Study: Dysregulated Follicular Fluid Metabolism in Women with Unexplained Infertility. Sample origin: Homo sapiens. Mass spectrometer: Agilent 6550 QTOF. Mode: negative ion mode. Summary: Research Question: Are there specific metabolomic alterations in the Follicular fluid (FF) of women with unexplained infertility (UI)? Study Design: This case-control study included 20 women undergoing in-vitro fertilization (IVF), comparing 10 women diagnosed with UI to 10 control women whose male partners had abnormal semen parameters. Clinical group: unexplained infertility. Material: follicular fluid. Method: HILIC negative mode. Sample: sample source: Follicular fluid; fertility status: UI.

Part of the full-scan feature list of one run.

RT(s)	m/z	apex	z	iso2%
577	397.0939	6.4e2	-	-
577	774.1471	5.8e2	-	-
577	283.0404	5.7e2	-	-
577	238.9083	5.3e2	-	-
577	387.0978	5.1e2	-	-
577	271.0472	4.5e2	-	-
578	369.0987	6.0e2	-	-
578	499.0620	4.9e2	-	-
578	525.5680	4.1e2	-	-
578	221.8987	4.0e2	-	-
579	450.0654	7.2e2	-	-
579	306.0557	6.5e2	-	-
579	370.1140	6.0e2	-	-
579	188.0528	5.3e2	-	-
580	374.0816	1.6e3	-	-
580	275.0456	1.2e3	-	-
580	485.1726	6.3e2	-	-
580	323.0203	6.1e2	-	-
580	211.0476	5.2e2	-	-
580	402.9948	5.1e2	-	-
580	440.1159	4.2e2	-	-
586	516.0543	1.2e3	-	-
586	359.0625	1.0e3	-	-
586	375.1601	6.4e2	-	-
586	501.0631	6.3e2	-	-
586	369.0214	6.2e2	-	-
586	217.1037	5.7e2	-	-
586	363.1356	4.8e2	-	-
586	137.8888	4.2e2	-	-
586	576.3499	4.0e2	-	-
588	260.9145	1.2e3	-	-
588	394.0988	6.7e2	-	-
588	239.0197	6.3e2	-	-
588	510.0639	5.0e2	-	-
588	130.9592	4.5e2	-	-
588	664.0872	4.3e2	-	-
589	273.0328	9.5e2	-	-
589	463.0788	7.4e2	-	-
589	843.1325	7.3e2	-	-
589	431.1669	6.7e2	-	-
589	755.1323	6.0e2	-	-
589	471.2106	5.1e2	-	-
590	168.9793	1.4e3	-	-
590	296.0277	1.2e3	-	-
590	237.0570	9.6e2	-	-
590	480.0653	8.6e2	-	-
590	547.0713	8.3e2	-	-
590	333.1030	7.7e2	-	-
590	291.0351	7.4e2	-	-
590	396.0965	7.0e2	-	-
590	154.0586	5.5e2	-	-
590	360.0973	5.5e2	-	-
590	314.0262	4.3e2	-	-
590	241.1060	4.2e2	-	-
591	134.9729	1.5e3	-	-
591	172.9547	1.4e3	-	-
591	255.0153	7.8e2	-	-
591	401.1250	7.5e2	-	-
591	318.0559	6.9e2	-	-
591	367.1132	5.7e2	-	-
591	615.0830	5.6e2	-	-
591	494.0563	5.3e2	-	-
591	237.9128	4.0e2	-	-
592	420.0948	1.6e3	-	-
592	290.0600	1.2e3	-	-
592	321.0685	9.4e2	-	-
592	309.0436	7.0e2	-	-
592	205.0308	6.8e2	-	-
592	355.9937	6.7e2	-	-
592	433.0590	5.9e2	-	-
592	428.1167	5.6e2	-	-
592	129.8897	5.2e2	-	-
592	482.0626	5.1e2	-	-
592	127.0010	4.8e2	-	-
592	154.9951	4.2e2	-	-
597	412.1089	1.4e3	-	-
597	842.1307	1.2e3	-	-
597	187.0687	1.1e3	-	-
597	487.5618	4.9e2	-	-
597	358.0143	4.6e2	-	-
597	502.2041	4.4e2	-	-
597	437.1962	4.2e2	-	-
597	138.8572	3.8e2	-	-
599	419.0732	1.0e3	-	-
599	325.0674	9.9e2	-	-
599	268.9627	7.0e2	-	-
599	442.0971	6.3e2	-	-
599	432.1248	6.2e2	-	-
599	217.0441	6.2e2	-	-
599	473.1697	6.0e2	-	-
599	179.0513	6.0e2	-	-
599	292.0974	5.8e2	-	-
599	455.0598	5.5e2	-	-
599	330.0753	5.5e2	-	-
599	392.0900	5.2e2	-	-
599	518.5631	4.0e2	-	-
600	430.1326	1.1e3	-	-
600	353.0728	9.9e2	-	-
600	450.0637	9.2e2	-	-
600	375.0943	8.2e2	-	-
600	386.0698	6.9e2	-	-
600	270.9367	5.9e2	-	-
600	334.1394	5.8e2	-	-
600	164.0314	5.2e2	-	-
600	483.0538	4.5e2	-	-
601	487.0576	1.6e3	-	-
601	375.0971	1.1e3	-	-
601	289.0641	9.2e2	-	-
601	479.0701	9.0e2	-	-
601	310.0916	7.8e2	-	-
601	425.0810	7.1e2	-	-
601	496.0638	5.5e2	-	-
601	243.0539	5.4e2	-	-
601	405.0981	5.4e2	-	-
601	711.0970	5.3e2	-	-
601	396.2732	4.4e2	-	-
601	636.0535	4.3e2	-	-
602	773.1433	9.6e2	-	-
602	273.0310	9.3e2	-	-
602	433.0633	8.0e2	-	-
602	572.0663	5.1e2	-	-
602	196.0497	5.0e2	-	-
602	238.9101	3.6e2	-	-
603	193.0317	1.6e3	-	-
603	354.1425	9.2e2	-	-
603	277.0488	9.2e2	-	-
603	503.0674	7.4e2	-	-
603	149.0058	6.5e2	-	-
603	402.9941	6.3e2	-	-
603	433.1677	5.6e2	-	-
603	227.0639	5.1e2	-	-
603	329.0087	4.8e2	-	-
603	358.0900	4.8e2	-	-
603	404.1381	4.8e2	-	-
607	516.5609	1.4e3	-	-
607	197.9546	1.0e3	-	-
607	510.0580	6.6e2	-	-
607	349.0824	5.6e2	-	-
607	415.0450	5.1e2	-	-
607	802.1333	4.9e2	-	-
610	431.1164	1.5e3	-	-
610	270.9591	8.5e2	-	-
610	180.0262	6.5e2	-	-
610	408.0638	6.4e2	-	-
610	485.1772	5.7e2	-	-
610	401.9974	5.7e2	-	-
610	507.5588	5.3e2	-	-
610	217.1041	4.5e2	-	-
612	251.0337	1.5e3	-	-
612	390.1211	8.7e2	-	-
612	617.0589	8.6e2	-	-
612	402.1310	8.5e2	-	-
612	450.0688	8.1e2	-	-
612	212.9240	7.9e2	-	-
612	331.9142	7.7e2	-	-
612	314.9009	6.8e2	-	-
612	499.0674	6.5e2	-	-
612	457.1834	5.8e2	-	-
612	121.0267	5.4e2	-	-
612	187.9380	5.1e2	-	-
612	176.8336	4.4e2	-	-
612	664.0886	4.3e2	-	-
612	474.0698	4.3e2	-	-
613	276.9274	1.5e3	-	-
613	325.0719	1.1e3	-	-
613	524.5637	9.3e2	-	-
613	209.0246	7.4e2	-	-
613	318.0907	5.7e2	-	-
613	455.0646	5.6e2	-	-
613	360.1015	5.4e2	-	-
613	343.1087	5.0e2	-	-
613	493.0580	4.9e2	-	-
613	157.8594	4.7e2	-	-
614	436.0704	1.4e3	-	-
614	148.8605	9.3e2	-	-
614	378.0865	8.9e2	-	-
614	357.9912	6.4e2	-	-
614	424.0879	6.0e2	-	-
614	126.0264	5.5e2	-	-
618	515.5583	1.2e3	-	-
618	174.0552	8.8e2	-	-
618	209.0281	7.1e2	-	-
618	432.1322	6.2e2	-	-
618	383.1793	6.0e2	-	-
621	708.5844	7.8e2	-	-
621	211.0567	4.4e2	-	-
622	524.0622	1.7e3	-	-
622	457.0657	7.6e2	-	-
622	369.0929	7.4e2	-	-
622	235.0048	7.3e2	-	-
622	309.0465	6.4e2	-	-
622	199.0683	5.6e2	-	-
622	392.0950	4.9e2	-	-
622	161.0416	4.8e2	-	-
625	332.0664	1.2e3	-	-
625	297.0784	9.6e2	-	-
625	390.1163	6.4e2	-	-
625	272.9325	6.4e2	-	-
625	118.8969	6.3e2	-	-
625	324.0346	5.7e2	-	-
